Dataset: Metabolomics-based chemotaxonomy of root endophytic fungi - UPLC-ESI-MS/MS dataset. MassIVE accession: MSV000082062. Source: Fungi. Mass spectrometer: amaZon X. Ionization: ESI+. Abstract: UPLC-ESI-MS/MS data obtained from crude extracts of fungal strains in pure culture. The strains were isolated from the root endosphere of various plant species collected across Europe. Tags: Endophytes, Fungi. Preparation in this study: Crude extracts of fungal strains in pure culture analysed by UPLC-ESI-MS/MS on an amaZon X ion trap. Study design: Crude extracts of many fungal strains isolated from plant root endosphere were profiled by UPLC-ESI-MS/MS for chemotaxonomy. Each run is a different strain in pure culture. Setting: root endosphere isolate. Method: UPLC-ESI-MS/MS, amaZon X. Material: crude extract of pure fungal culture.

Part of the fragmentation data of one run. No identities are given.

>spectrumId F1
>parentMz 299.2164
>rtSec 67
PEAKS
(135.036, 8)
(137.144, 5)
(148.077, 5)
(154.131, 6)
(178.997, 12)
(179.981, 42)
(180.989, 5)
(195.096, 8)
(207.929, 7)
(210.054, 26)
(210.816, 11)
(219.834, 5)
(221.971, 5)
(237.286, 7)
(241.048, 91)
(243.073, 48)
(246.089, 7)
(251.266, 6)
(255.157, 7)
(262.725, 6)
(264.007, 12)
(267.131, 6)
(269.088, 16)
(277.960, 6)
(279.130, 12)
(280.065, 100)
(281.137, 26)
(281.985, 9)

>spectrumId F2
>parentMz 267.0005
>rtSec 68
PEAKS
(107.084, 5)
(109.081, 5)
(111.023, 7)
(131.119, 6)
(135.064, 14)
(138.979, 7)
(144.058, 13)
(149.060, 4)
(163.041, 7)
(167.100, 5)
(177.025, 16)
(179.092, 6)
(193.013, 4)
(195.004, 15)
(209.081, 4)
(211.105, 7)
(212.075, 100)
(212.898, 8)
(213.112, 9)
(221.938, 7)
(222.153, 4)
(223.103, 4)
(223.866, 4)
(228.989, 6)
(230.058, 23)
(247.107, 4)
(247.991, 5)
(255.992, 7)

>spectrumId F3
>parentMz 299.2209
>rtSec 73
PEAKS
(109.010, 8)
(125.147, 6)
(166.854, 4)
(177.078, 8)
(180.038, 50)
(181.950, 11)
(182.991, 5)
(184.953, 5)
(193.962, 6)
(207.976, 7)
(210.081, 8)
(226.078, 6)
(240.115, 4)
(241.044, 100)
(242.039, 10)
(242.916, 9)
(243.140, 6)
(251.959, 6)
(254.010, 8)
(255.048, 13)
(263.970, 9)
(269.116, 20)
(274.216, 5)
(279.870, 48)
(280.103, 35)
(280.825, 12)
(281.102, 20)
(281.895, 13)

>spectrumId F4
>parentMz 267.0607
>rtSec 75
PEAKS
(102.991, 6)
(113.051, 5)
(121.092, 6)
(131.076, 11)
(138.080, 7)
(139.073, 23)
(154.116, 8)
(156.029, 10)
(156.175, 7)
(166.055, 7)
(176.961, 22)
(177.095, 6)
(194.047, 11)
(195.143, 8)
(196.019, 10)
(209.004, 18)
(212.070, 100)
(212.992, 48)
(213.220, 9)
(214.056, 9)
(218.772, 6)
(222.972, 6)
(230.005, 32)
(244.916, 7)
(247.223, 15)
(248.959, 11)
(249.959, 5)
(257.307, 6)

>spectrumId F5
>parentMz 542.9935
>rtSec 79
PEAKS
(210.902, 10)
(222.875, 20)
(259.958, 6)
(280.990, 8)
(282.001, 11)
(296.968, 5)
(298.987, 100)
(300.001, 57)
(300.938, 12)
(318.995, 5)
(323.860, 9)
(329.070, 7)
(332.007, 6)
(336.056, 7)
(353.878, 6)
(409.202, 15)
(409.780, 20)
(410.023, 10)
(448.980, 6)
(450.977, 7)
(453.973, 10)
(468.093, 8)
(485.945, 26)
(486.112, 9)
(487.018, 7)
(498.017, 8)
(524.147, 20)
(525.075, 9)

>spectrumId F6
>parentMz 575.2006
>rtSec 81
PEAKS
(210.928, 9)
(222.921, 9)
(259.965, 9)
(272.023, 12)
(329.110, 12)
(330.087, 82)
(331.000, 100)
(332.046, 75)
(332.993, 26)
(361.035, 8)
(367.900, 9)
(378.314, 8)
(434.085, 8)
(441.173, 16)
(441.896, 19)
(453.510, 15)
(486.016, 9)
(488.905, 9)
(500.061, 12)
(511.083, 19)
(512.155, 19)
(518.078, 38)
(529.184, 20)
(530.080, 22)
(531.005, 10)
(538.950, 13)
(556.976, 8)
(558.148, 8)

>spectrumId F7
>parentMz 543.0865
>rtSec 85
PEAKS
(189.045, 6)
(222.954, 6)
(259.947, 12)
(278.946, 5)
(280.949, 12)
(281.943, 10)
(297.017, 5)
(299.005, 100)
(299.979, 59)
(301.020, 10)
(305.983, 11)
(317.021, 6)
(335.674, 5)
(353.998, 18)
(354.971, 9)
(355.302, 6)
(355.970, 13)
(372.003, 5)
(384.107, 5)
(409.126, 10)
(409.408, 6)
(409.941, 32)
(410.984, 8)
(430.064, 11)
(443.010, 5)
(485.234, 5)
(485.531, 5)
(486.013, 29)

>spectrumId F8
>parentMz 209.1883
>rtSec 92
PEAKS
(101.115, 5)
(103.061, 17)
(105.103, 34)
(107.131, 19)
(109.025, 15)
(113.022, 6)
(117.096, 43)
(119.078, 17)
(121.062, 19)
(123.122, 7)
(125.147, 10)
(131.092, 52)
(135.058, 85)
(136.997, 17)
(139.146, 5)
(146.996, 58)
(149.163, 100)
(150.984, 23)
(158.998, 12)
(159.990, 15)
(163.069, 53)
(164.147, 7)
(165.032, 69)
(176.834, 6)
(177.122, 35)
(177.928, 10)
(179.032, 57)
(183.909, 7)

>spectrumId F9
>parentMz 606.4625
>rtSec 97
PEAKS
(222.887, 7)
(259.038, 7)
(300.952, 7)
(333.018, 8)
(342.023, 6)
(342.659, 6)
(347.148, 7)
(360.896, 12)
(361.982, 23)
(362.921, 12)
(363.893, 39)
(412.890, 6)
(425.116, 12)
(457.022, 8)
(464.897, 7)
(472.915, 6)
(485.678, 12)
(485.975, 7)
(489.043, 7)
(489.553, 7)
(504.960, 7)
(516.151, 8)
(516.991, 9)
(543.070, 100)
(543.916, 28)
(544.143, 13)
(545.084, 7)
(550.951, 8)

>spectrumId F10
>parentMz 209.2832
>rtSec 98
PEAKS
(101.053, 5)
(103.110, 11)
(105.065, 9)
(107.147, 6)
(109.056, 9)
(115.072, 4)
(117.076, 17)
(119.080, 24)
(121.138, 12)
(131.067, 29)
(132.970, 4)
(135.053, 44)
(136.990, 4)
(147.031, 8)
(149.041, 100)
(150.990, 6)
(163.111, 16)
(164.980, 7)
(176.053, 4)
(177.049, 21)
(189.928, 6)
(191.147, 4)

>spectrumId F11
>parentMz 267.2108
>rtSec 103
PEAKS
(131.108, 8)
(133.030, 10)
(138.003, 8)
(144.115, 25)
(152.928, 9)
(154.115, 7)
(168.178, 12)
(176.999, 30)
(183.865, 11)
(187.115, 11)
(191.991, 9)
(194.963, 21)
(197.059, 79)
(205.239, 7)
(207.115, 25)
(208.957, 20)
(210.976, 61)
(212.064, 100)
(212.205, 14)
(213.142, 32)
(214.084, 15)
(219.990, 9)
(229.028, 7)
(230.083, 10)
(246.959, 7)
(248.056, 30)
(249.071, 10)
(249.834, 11)

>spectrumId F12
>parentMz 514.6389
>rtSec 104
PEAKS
(248.925, 32)
(267.056, 73)
(270.069, 100)
(274.974, 28)
(277.147, 27)
(287.977, 32)
(298.947, 61)
(300.017, 36)
(309.700, 37)
(309.950, 26)
(320.947, 35)
(343.987, 32)
(344.835, 35)
(380.973, 37)
(383.095, 27)
(383.303, 26)
(393.960, 40)
(429.167, 58)
(441.034, 68)
(456.937, 30)
(457.265, 59)
(457.924, 47)
(458.301, 26)
(459.187, 27)
(463.428, 32)
(477.300, 36)
(484.004, 43)
(495.210, 45)

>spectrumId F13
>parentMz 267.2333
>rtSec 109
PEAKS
(100.084, 15)
(108.022, 21)
(120.995, 15)
(135.084, 29)
(137.115, 15)
(150.081, 27)
(150.990, 10)
(156.178, 20)
(164.115, 13)
(165.166, 48)
(165.964, 19)
(184.070, 28)
(191.053, 9)
(194.990, 12)
(197.032, 74)
(208.994, 23)
(209.183, 14)
(211.113, 41)
(212.060, 17)
(213.016, 14)
(222.833, 10)
(230.084, 17)
(231.744, 17)
(244.836, 23)
(247.185, 100)
(247.949, 35)
(249.977, 9)
(257.709, 9)

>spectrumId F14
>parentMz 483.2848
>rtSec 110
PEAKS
(183.976, 45)
(196.053, 42)
(237.105, 54)
(255.082, 100)
(269.091, 34)
(271.129, 31)
(295.009, 31)
(313.217, 26)
(313.773, 39)
(334.051, 28)
(351.196, 27)
(397.120, 52)
(409.161, 62)
(413.242, 68)
(417.991, 43)
(420.334, 28)
(425.161, 99)
(426.162, 52)
(438.022, 32)
(439.024, 60)
(439.270, 27)
(446.339, 33)
(451.993, 39)
(464.088, 32)
(464.286, 33)
(466.143, 37)
(467.111, 39)
(472.397, 56)

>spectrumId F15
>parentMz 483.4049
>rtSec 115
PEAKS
(212.998, 21)
(237.075, 27)
(250.995, 24)
(253.054, 19)
(256.113, 27)
(269.010, 19)
(271.007, 60)
(271.996, 20)
(279.887, 17)
(285.941, 16)
(321.300, 20)
(355.021, 29)
(367.164, 20)
(378.065, 29)
(391.963, 16)
(397.029, 23)
(397.212, 38)
(409.225, 37)
(413.126, 24)
(421.300, 19)
(425.115, 100)
(427.148, 33)
(428.067, 26)
(439.175, 28)
(446.064, 21)
(463.951, 32)
(465.163, 29)
(467.190, 19)

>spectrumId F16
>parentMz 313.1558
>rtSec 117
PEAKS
(109.146, 46)
(113.121, 40)
(113.928, 38)
(125.084, 25)
(149.152, 25)
(159.016, 20)
(164.116, 21)
(165.209, 21)
(189.073, 42)
(200.071, 22)
(204.949, 25)
(240.209, 21)
(243.071, 57)
(249.084, 32)
(249.865, 31)
(253.072, 37)
(257.085, 31)
(257.226, 22)
(265.968, 22)
(267.054, 43)
(267.273, 22)
(271.241, 23)
(293.073, 100)
(294.023, 27)
(295.092, 96)
(297.366, 28)
(297.804, 29)
(311.367, 48)

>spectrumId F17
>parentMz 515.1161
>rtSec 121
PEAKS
(255.204, 17)
(267.056, 100)
(270.067, 30)
(283.022, 28)
(299.992, 25)
(303.017, 41)
(355.233, 29)
(367.047, 15)
(380.957, 24)
(383.115, 17)
(407.072, 18)
(407.897, 27)
(409.735, 21)
(421.950, 16)
(426.075, 18)
(429.198, 18)
(439.134, 15)
(439.922, 18)
(442.022, 15)
(450.090, 18)
(450.980, 25)
(451.194, 16)
(457.190, 51)
(458.118, 17)
(459.201, 23)
(460.173, 24)
(468.054, 27)
(492.800, 15)

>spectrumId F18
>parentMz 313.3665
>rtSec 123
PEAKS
(110.143, 21)
(123.064, 25)
(149.091, 19)
(171.061, 48)
(172.214, 27)
(191.897, 25)
(210.996, 31)
(211.959, 19)
(213.117, 23)
(224.897, 22)
(227.147, 19)
(239.022, 46)
(239.239, 32)
(240.178, 21)
(246.022, 18)
(250.085, 28)
(251.085, 33)
(257.227, 81)
(265.863, 20)
(267.182, 16)
(267.939, 22)
(269.224, 45)
(284.904, 28)
(285.058, 22)
(295.043, 100)
(295.959, 24)
(296.210, 24)
(297.019, 34)

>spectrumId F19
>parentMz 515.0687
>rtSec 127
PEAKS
(255.079, 3)
(267.040, 96)
(268.078, 13)
(269.115, 7)
(270.123, 100)
(271.067, 9)
(302.132, 3)
(366.961, 4)
(380.943, 3)

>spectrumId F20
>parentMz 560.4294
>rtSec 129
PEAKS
(222.981, 6)
(275.986, 6)
(289.155, 8)
(315.072, 8)
(316.030, 16)
(316.897, 6)
(346.025, 100)
(347.177, 15)
(348.948, 8)
(349.402, 6)
(364.378, 6)
(390.459, 8)
(394.866, 6)
(395.154, 6)
(399.408, 7)
(407.897, 7)
(424.772, 7)
(431.022, 7)
(454.124, 7)
(465.821, 7)
(471.053, 6)
(497.168, 13)
(499.072, 10)
(504.054, 6)
(514.149, 6)
(514.834, 6)
(515.108, 14)
(521.013, 7)

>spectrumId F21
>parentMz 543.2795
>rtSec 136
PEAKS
(210.979, 32)
(212.978, 20)
(223.991, 12)
(249.067, 25)
(260.889, 29)
(280.947, 22)
(281.958, 12)
(296.950, 19)
(298.104, 15)
(298.706, 13)
(299.009, 48)
(300.022, 34)
(304.986, 23)
(318.969, 12)
(338.995, 13)
(351.138, 14)
(377.126, 16)
(378.989, 21)
(392.960, 16)
(409.991, 100)
(411.049, 17)
(420.999, 32)
(422.018, 15)
(450.147, 15)
(450.995, 14)
(468.054, 12)
(485.881, 11)
(497.194, 15)

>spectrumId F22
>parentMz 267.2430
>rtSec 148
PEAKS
(107.059, 4)
(109.109, 10)
(130.991, 3)
(144.012, 10)
(177.138, 6)
(184.022, 3)
(197.017, 100)
(198.006, 12)
(209.074, 56)
(211.111, 4)
(212.853, 5)
(247.169, 5)
(247.918, 8)
(248.988, 6)

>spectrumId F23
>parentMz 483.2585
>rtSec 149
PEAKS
(212.965, 7)
(235.063, 8)
(237.038, 17)
(238.065, 6)
(251.063, 8)
(255.077, 33)
(265.155, 9)
(269.013, 9)
(270.095, 8)
(311.304, 6)
(322.987, 6)
(349.036, 12)
(353.119, 11)
(368.981, 8)
(369.149, 8)
(376.178, 7)
(391.092, 10)
(397.184, 35)
(398.088, 6)
(407.118, 7)
(409.193, 11)
(410.229, 7)
(423.773, 7)
(425.090, 100)
(426.161, 8)
(427.101, 34)
(439.191, 9)
(465.175, 22)

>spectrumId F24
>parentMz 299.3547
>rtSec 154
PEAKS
(122.928, 4)
(131.022, 4)
(167.084, 4)
(169.866, 7)
(170.980, 5)
(180.016, 25)
(199.085, 4)
(207.973, 12)
(213.054, 44)
(221.997, 7)
(222.891, 6)
(225.075, 90)
(225.959, 3)
(227.241, 6)
(241.062, 61)
(247.305, 7)
(258.959, 4)
(263.109, 3)
(269.031, 18)
(270.959, 4)
(279.122, 16)
(279.712, 18)
(280.026, 100)
(281.073, 13)
(281.984, 4)
(283.033, 7)

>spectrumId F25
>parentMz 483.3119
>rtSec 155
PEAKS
(234.998, 13)
(237.044, 16)
(240.039, 10)
(255.066, 98)
(269.020, 15)
(271.105, 23)
(282.056, 12)
(283.113, 16)
(284.945, 9)
(335.022, 10)
(351.040, 14)
(356.289, 11)
(366.961, 10)
(385.147, 10)
(389.178, 10)
(397.148, 55)
(397.269, 11)
(409.126, 26)
(410.137, 13)
(413.162, 18)
(420.105, 10)
(421.087, 11)
(425.125, 100)
(426.092, 20)
(427.110, 54)
(440.301, 9)
(441.054, 15)
(465.129, 36)

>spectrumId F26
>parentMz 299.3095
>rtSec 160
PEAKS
(149.147, 5)
(151.993, 10)
(154.803, 6)
(180.023, 59)
(183.021, 5)
(195.085, 6)
(199.015, 7)
(207.935, 15)
(213.068, 45)
(213.170, 8)
(222.838, 22)
(223.945, 15)
(225.127, 44)
(228.116, 5)
(241.013, 46)
(243.240, 4)
(257.709, 4)
(263.772, 5)
(264.306, 5)
(269.837, 5)
(279.127, 8)
(280.069, 100)
(280.994, 15)
(281.157, 8)
(281.775, 6)
(282.051, 13)
(283.210, 5)
(295.981, 9)

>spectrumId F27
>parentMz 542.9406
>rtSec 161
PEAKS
(222.898, 13)
(246.971, 8)
(256.114, 9)
(265.987, 8)
(272.953, 7)
(278.883, 8)
(280.041, 8)
(280.884, 7)
(282.776, 8)
(298.922, 19)
(300.002, 10)
(315.977, 9)
(333.838, 12)
(334.755, 6)
(339.941, 7)
(379.909, 7)
(394.074, 7)
(403.012, 11)
(409.961, 100)
(410.929, 12)
(411.182, 7)
(411.962, 7)
(473.033, 9)
(479.076, 10)
(506.934, 7)
(513.866, 6)
(520.705, 6)
(524.863, 7)

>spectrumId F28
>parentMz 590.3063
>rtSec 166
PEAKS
(303.303, 16)
(314.928, 11)
(329.991, 13)
(346.002, 100)
(350.114, 16)
(371.066, 12)
(378.093, 15)
(398.428, 17)
(399.726, 12)
(420.022, 14)
(430.960, 19)
(441.084, 14)
(448.834, 21)
(451.897, 12)
(459.336, 11)
(462.844, 16)
(473.303, 32)
(478.303, 36)
(493.553, 16)
(514.462, 29)
(515.285, 13)
(518.991, 11)
(520.913, 13)
(543.123, 17)
(544.332, 12)
(545.031, 17)
(553.132, 26)
(571.033, 29)

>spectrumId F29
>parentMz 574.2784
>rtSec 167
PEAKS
(212.991, 75)
(267.022, 47)
(272.052, 45)
(293.834, 77)
(320.084, 69)
(330.835, 59)
(331.912, 49)
(332.235, 76)
(334.115, 55)
(345.929, 42)
(355.991, 50)
(390.153, 51)
(430.029, 68)
(432.023, 62)
(432.229, 45)
(436.897, 53)
(440.209, 54)
(456.022, 49)
(471.962, 100)
(474.022, 71)
(476.936, 89)
(509.938, 58)
(512.867, 62)
(530.132, 69)
(537.244, 51)
(552.711, 86)
(556.303, 64)
(572.147, 77)

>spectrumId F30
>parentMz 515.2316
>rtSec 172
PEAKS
(179.052, 12)
(211.054, 17)
(255.065, 63)
(256.039, 14)
(267.003, 22)
(269.069, 48)
(278.917, 16)
(283.162, 39)
(284.954, 16)
(285.982, 29)
(288.897, 13)
(302.993, 22)
(327.047, 15)
(329.028, 16)
(331.046, 15)
(333.304, 17)
(355.228, 18)
(422.092, 15)
(424.142, 18)
(429.182, 78)
(430.172, 13)
(439.989, 14)
(441.247, 38)
(457.136, 100)
(458.196, 33)
(459.071, 26)
(485.158, 23)
(497.226, 20)

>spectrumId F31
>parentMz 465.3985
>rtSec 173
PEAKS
(169.066, 23)
(227.150, 29)
(234.032, 23)
(240.272, 21)
(250.991, 17)
(253.117, 22)
(321.116, 17)
(330.084, 14)
(333.110, 13)
(349.019, 28)
(353.034, 35)
(363.077, 20)
(377.116, 11)
(379.058, 31)
(388.363, 17)
(389.026, 14)
(391.216, 13)
(395.068, 58)
(405.435, 15)
(407.170, 100)
(408.175, 30)
(409.142, 68)
(420.017, 14)
(421.155, 54)
(445.996, 15)
(447.111, 21)
(448.228, 17)
(463.022, 18)

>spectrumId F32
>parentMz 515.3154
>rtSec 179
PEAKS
(197.037, 11)
(227.097, 29)
(255.068, 96)
(256.075, 18)
(267.026, 9)
(269.086, 84)
(270.147, 10)
(271.099, 9)
(283.049, 37)
(283.210, 8)
(285.088, 12)
(327.107, 14)
(357.053, 9)
(367.117, 13)
(371.116, 9)
(383.142, 15)
(397.040, 10)
(399.179, 10)
(411.224, 11)
(427.135, 9)
(429.149, 57)
(430.270, 12)
(441.137, 92)
(441.295, 12)
(442.147, 33)
(457.173, 100)
(458.122, 24)
(459.167, 28)

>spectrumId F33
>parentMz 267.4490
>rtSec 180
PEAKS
(136.146, 23)
(151.116, 32)
(152.115, 11)
(165.143, 52)
(167.022, 26)
(179.056, 23)
(180.084, 33)
(181.075, 40)
(181.958, 9)
(183.145, 11)
(189.000, 34)
(195.053, 34)
(196.991, 30)
(206.959, 28)
(207.161, 9)
(209.016, 100)
(210.020, 10)
(211.029, 10)
(212.053, 45)
(224.895, 12)
(225.212, 11)
(226.959, 21)
(237.084, 15)
(238.960, 66)
(247.054, 72)
(247.938, 40)
(249.991, 22)
(257.053, 58)

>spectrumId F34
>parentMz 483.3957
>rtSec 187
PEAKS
(197.065, 4)
(237.018, 8)
(250.994, 5)
(253.065, 5)
(254.060, 4)
(255.107, 33)
(256.085, 4)
(269.022, 6)
(327.068, 6)
(339.037, 9)
(351.077, 18)
(367.162, 7)
(369.143, 7)
(381.146, 3)
(397.136, 33)
(398.139, 6)
(409.154, 39)
(410.169, 7)
(413.141, 13)
(414.113, 5)
(425.132, 100)
(426.114, 22)
(427.151, 80)
(428.170, 10)
(439.151, 9)
(440.175, 4)
(465.137, 18)
(466.115, 5)

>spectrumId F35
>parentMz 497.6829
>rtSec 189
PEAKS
(255.123, 4)
(267.048, 6)
(269.109, 19)
(351.069, 5)
(353.116, 6)
(363.144, 5)
(365.106, 21)
(379.121, 6)
(381.189, 5)
(383.133, 6)
(405.111, 4)
(409.139, 9)
(411.158, 23)
(412.122, 7)
(423.176, 100)
(424.182, 23)
(425.139, 6)
(426.241, 11)
(439.143, 89)
(440.160, 19)
(441.190, 42)
(442.176, 17)
(453.191, 37)
(454.223, 6)
(467.166, 11)
(477.938, 6)
(479.152, 8)
(480.205, 5)

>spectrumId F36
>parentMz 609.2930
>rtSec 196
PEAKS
(244.073, 18)
(280.933, 17)
(330.055, 22)
(331.054, 91)
(332.048, 100)
(333.047, 41)
(334.067, 39)
(335.035, 63)
(336.063, 13)
(349.139, 15)
(352.018, 17)
(352.323, 14)
(353.946, 26)
(356.026, 25)
(356.980, 21)
(358.854, 27)
(430.068, 30)
(433.079, 30)
(441.110, 15)
(441.943, 61)
(443.022, 25)
(444.044, 24)
(445.009, 49)
(486.016, 25)
(488.945, 18)
(517.967, 16)
(519.060, 34)
(521.102, 48)

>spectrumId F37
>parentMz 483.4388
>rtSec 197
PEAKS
(196.957, 13)
(213.026, 8)
(237.062, 9)
(238.036, 6)
(253.052, 8)
(254.144, 5)
(255.049, 35)
(269.010, 14)
(321.139, 4)
(339.201, 8)
(351.109, 16)
(353.149, 5)
(391.053, 5)
(397.158, 35)
(398.109, 7)
(399.164, 5)
(409.110, 27)
(410.163, 12)
(411.188, 7)
(413.145, 11)
(414.012, 5)
(425.128, 100)
(426.108, 15)
(427.165, 77)
(428.083, 11)
(429.149, 6)
(439.209, 8)
(465.206, 12)

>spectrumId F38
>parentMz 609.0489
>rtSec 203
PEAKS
(249.015, 11)
(266.997, 7)
(274.999, 3)
(281.027, 24)
(330.023, 4)
(331.029, 100)
(332.077, 28)
(333.062, 10)
(334.043, 14)
(335.060, 10)
(351.067, 3)
(354.023, 4)
(355.936, 5)
(356.973, 4)
(357.854, 4)
(358.978, 3)
(430.043, 4)
(433.029, 3)
(442.001, 9)
(442.841, 5)
(485.699, 5)
(486.758, 6)
(518.675, 4)
(519.057, 16)
(520.766, 4)
(523.064, 4)
(546.268, 3)
(547.083, 4)

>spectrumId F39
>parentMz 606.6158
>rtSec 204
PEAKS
(248.963, 13)
(266.902, 5)
(281.043, 27)
(315.899, 5)
(329.959, 16)
(331.008, 100)
(332.037, 53)
(333.021, 13)
(349.757, 7)
(350.075, 10)
(353.929, 23)
(355.964, 19)
(356.876, 5)
(392.823, 7)
(398.011, 6)
(430.037, 26)
(441.183, 21)
(442.008, 34)
(442.918, 15)
(462.105, 5)
(485.197, 5)
(485.682, 7)
(486.011, 17)
(517.803, 12)
(518.084, 26)
(519.007, 9)
(569.194, 6)
(573.773, 5)

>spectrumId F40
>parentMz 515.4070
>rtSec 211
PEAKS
(209.044, 4)
(211.129, 6)
(255.068, 17)
(269.084, 40)
(270.095, 4)
(271.047, 4)
(283.058, 24)
(285.077, 6)
(327.106, 34)
(341.130, 14)
(343.123, 7)
(355.154, 6)
(371.145, 7)
(372.191, 3)
(383.057, 8)
(397.136, 6)
(399.194, 9)
(411.165, 3)
(429.202, 100)
(430.156, 15)
(431.159, 7)
(441.197, 27)
(442.184, 10)
(457.158, 94)
(458.172, 23)
(459.224, 6)
(471.114, 4)
(497.173, 4)

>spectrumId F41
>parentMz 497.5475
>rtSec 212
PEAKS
(227.075, 6)
(269.087, 26)
(283.050, 10)
(285.093, 12)
(309.160, 11)
(321.058, 5)
(351.126, 7)
(353.166, 7)
(355.182, 7)
(365.122, 8)
(367.127, 5)
(383.167, 5)
(393.146, 5)
(409.151, 6)
(411.156, 60)
(412.147, 13)
(423.184, 28)
(424.161, 7)
(427.105, 7)
(439.173, 100)
(440.186, 23)
(441.161, 45)
(443.254, 6)
(453.127, 15)
(454.161, 6)
(467.140, 9)
(479.200, 14)
(480.145, 8)

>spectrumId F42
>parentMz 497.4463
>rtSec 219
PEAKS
(196.999, 6)
(211.076, 6)
(227.030, 5)
(237.056, 5)
(251.070, 8)
(269.085, 16)
(283.084, 25)
(285.100, 17)
(309.095, 16)
(365.080, 7)
(381.119, 5)
(383.129, 6)
(395.168, 6)
(411.148, 29)
(412.148, 6)
(421.202, 5)
(423.151, 34)
(424.138, 7)
(427.141, 5)
(439.149, 100)
(440.154, 18)
(441.126, 38)
(442.203, 7)
(453.184, 12)
(467.209, 9)
(468.109, 5)
(469.206, 5)
(479.136, 17)

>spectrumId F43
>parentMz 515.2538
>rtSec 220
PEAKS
(225.035, 10)
(255.028, 27)
(269.050, 53)
(271.109, 10)
(283.092, 25)
(285.022, 8)
(327.097, 18)
(341.094, 8)
(353.063, 9)
(355.225, 8)
(357.061, 11)
(383.148, 22)
(385.161, 9)
(396.054, 10)
(398.128, 8)
(399.167, 13)
(411.207, 13)
(423.050, 11)
(427.202, 14)
(429.179, 65)
(430.141, 17)
(441.124, 41)
(457.165, 100)
(458.099, 34)
(459.198, 15)
(484.206, 9)
(497.036, 14)
(498.182, 9)

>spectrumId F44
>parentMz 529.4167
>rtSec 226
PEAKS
(195.033, 3)
(209.035, 4)
(210.994, 5)
(227.075, 7)
(239.055, 4)
(255.076, 4)
(269.111, 100)
(270.110, 13)
(271.117, 5)
(283.139, 21)
(285.072, 11)
(369.210, 7)
(397.148, 7)
(409.260, 3)
(413.132, 12)
(425.019, 4)
(441.246, 11)
(443.238, 46)
(444.247, 10)
(455.173, 38)
(456.184, 15)
(471.180, 58)
(472.129, 17)
(473.186, 21)
(474.159, 4)
(499.204, 10)
(509.182, 4)
(511.126, 5)

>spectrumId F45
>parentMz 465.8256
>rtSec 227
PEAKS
(207.073, 8)
(237.034, 46)
(250.996, 15)
(252.033, 9)
(253.111, 11)
(255.049, 14)
(269.030, 10)
(271.056, 7)
(309.060, 9)
(323.171, 10)
(335.096, 9)
(351.112, 23)
(363.150, 15)
(379.165, 46)
(380.151, 13)
(381.059, 9)
(391.094, 26)
(393.141, 15)
(395.161, 33)
(407.128, 98)
(408.130, 21)
(409.171, 100)
(410.115, 19)
(411.161, 9)
(421.132, 34)
(447.181, 86)
(448.140, 26)
(449.210, 9)

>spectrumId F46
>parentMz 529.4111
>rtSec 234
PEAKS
(211.112, 3)
(269.091, 40)
(270.142, 5)
(283.074, 16)
(285.106, 5)
(297.093, 8)
(341.062, 11)
(369.172, 3)
(371.150, 5)
(381.134, 7)
(382.180, 4)
(397.179, 9)
(413.142, 5)
(425.246, 4)
(439.154, 5)
(441.202, 9)
(442.179, 3)
(443.199, 41)
(444.183, 11)
(455.199, 100)
(456.189, 20)
(457.259, 5)
(471.172, 67)
(472.147, 11)
(473.176, 13)
(485.213, 6)
(499.184, 12)
(511.236, 4)

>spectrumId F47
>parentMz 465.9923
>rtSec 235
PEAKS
(195.011, 6)
(237.046, 18)
(251.093, 16)
(253.062, 14)
(255.032, 9)
(279.950, 6)
(333.027, 7)
(335.042, 11)
(351.155, 11)
(361.090, 12)
(363.056, 7)
(365.088, 10)
(379.164, 31)
(381.112, 7)
(391.140, 17)
(393.105, 6)
(395.115, 17)
(407.128, 70)
(408.082, 24)
(409.130, 73)
(410.143, 26)
(411.188, 7)
(421.126, 25)
(423.115, 7)
(429.125, 13)
(447.197, 100)
(448.232, 17)
(449.119, 9)

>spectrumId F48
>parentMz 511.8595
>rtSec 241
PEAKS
(228.988, 16)
(253.071, 20)
(265.963, 22)
(273.073, 24)
(283.110, 23)
(285.094, 19)
(290.022, 22)
(300.029, 38)
(335.960, 18)
(341.152, 19)
(402.147, 19)
(421.224, 16)
(425.208, 30)
(426.162, 32)
(427.273, 42)
(437.246, 22)
(438.190, 23)
(439.081, 19)
(449.184, 18)
(453.119, 38)
(454.098, 19)
(455.203, 22)
(467.228, 100)
(479.148, 23)
(481.169, 26)
(481.576, 16)
(492.191, 34)
(493.182, 33)

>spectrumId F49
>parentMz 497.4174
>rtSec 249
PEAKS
(211.094, 6)
(227.128, 5)
(237.105, 7)
(251.069, 19)
(255.068, 9)
(269.101, 60)
(270.102, 5)
(283.099, 19)
(309.079, 15)
(341.115, 6)
(353.173, 6)
(365.122, 11)
(367.126, 9)
(395.206, 7)
(411.151, 43)
(412.174, 7)
(423.175, 48)
(424.150, 7)
(425.189, 9)
(427.136, 13)
(439.150, 100)
(440.151, 19)
(441.151, 57)
(442.177, 9)
(453.124, 14)
(467.179, 12)
(477.723, 6)
(479.145, 11)

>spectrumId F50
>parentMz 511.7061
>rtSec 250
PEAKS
(202.772, 9)
(265.080, 8)
(269.106, 33)
(283.118, 9)
(297.082, 28)
(299.984, 54)
(301.078, 9)
(379.225, 12)
(397.168, 17)
(409.069, 13)
(423.169, 13)
(425.140, 29)
(426.263, 9)
(437.153, 26)
(438.167, 18)
(439.268, 14)
(453.174, 100)
(454.133, 16)
(455.148, 41)
(455.361, 8)
(456.168, 18)
(465.181, 15)
(466.070, 10)
(467.154, 22)
(475.226, 9)
(476.061, 9)
(493.166, 19)
(494.246, 11)

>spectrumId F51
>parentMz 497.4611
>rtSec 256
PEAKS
(211.063, 8)
(227.045, 8)
(237.089, 15)
(238.933, 10)
(251.094, 17)
(255.086, 19)
(265.048, 9)
(269.086, 100)
(270.140, 12)
(283.113, 25)
(321.088, 23)
(341.108, 13)
(353.103, 9)
(365.156, 9)
(411.198, 69)
(412.194, 11)
(413.209, 11)
(423.181, 80)
(424.192, 14)
(425.182, 16)
(427.111, 17)
(439.141, 97)
(440.100, 22)
(441.216, 64)
(442.180, 18)
(453.165, 22)
(467.150, 10)
(479.180, 8)
